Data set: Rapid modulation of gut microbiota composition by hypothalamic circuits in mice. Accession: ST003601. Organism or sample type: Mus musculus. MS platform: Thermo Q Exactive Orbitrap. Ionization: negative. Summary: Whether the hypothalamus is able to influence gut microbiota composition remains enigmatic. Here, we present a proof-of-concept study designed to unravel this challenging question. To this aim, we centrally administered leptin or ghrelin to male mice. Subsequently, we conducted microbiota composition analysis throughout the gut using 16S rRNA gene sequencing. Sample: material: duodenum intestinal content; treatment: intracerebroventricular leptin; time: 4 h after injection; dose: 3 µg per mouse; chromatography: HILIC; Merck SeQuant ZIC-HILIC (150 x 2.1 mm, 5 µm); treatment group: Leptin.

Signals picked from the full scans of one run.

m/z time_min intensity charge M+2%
134.8960 0.13 8.0e5 - -
423.2752 0.24 4.0e4 - -
229.9376 0.24 3.0e4 - -
144.0315 0.24 2.0e4 - -
143.0362 0.24 1.5e4 - -
232.0021 0.29 1.7e4 - -
97.0052 0.35 1.6e4 - -
514.2834 0.40 7.7e4 - -
91.9910 0.40 5.1e4 - -
96.9705 0.40 4.3e4 - -
122.9771 0.40 2.9e4 - -
133.9931 0.40 2.0e4 - -
197.9738 0.40 1.9e4 - -
87.9732 0.46 5.4e4 - -
210.9320 0.46 3.2e4 - -
174.9650 0.46 2.5e4 - -
91.0173 0.46 2.1e4 - -
185.0572 0.46 1.9e4 - -
89.0251 0.51 8.8e5 - -
66.0097 0.51 3.9e5 - -
211.0365 0.51 2.4e4 - -
90.9890 0.51 2.0e4 - -
190.0190 0.57 3.9e4 - -
180.0065 0.57 2.2e4 - -
94.0167 0.57 2.1e4 - -
99.0096 0.57 2.1e4 - -
187.1093 0.57 1.8e4 - -
82.9724 0.62 3.9e5 - -
183.0053 0.62 1.5e5 - -
118.9321 0.62 4.6e4 - -
164.0115 0.62 2.3e4 - -
173.0575 0.62 2.0e4 - -
134.8986 0.62 2.0e4 - -
91.0017 0.67 5.1e5 - -
182.9828 0.67 4.1e5 - -
511.3091 0.67 4.8e4 - -
113.0258 0.67 2.2e4 - -
177.0426 0.67 2.1e4 - -
68.0142 0.67 1.8e4 - -
229.0885 0.73 3.2e4 - -
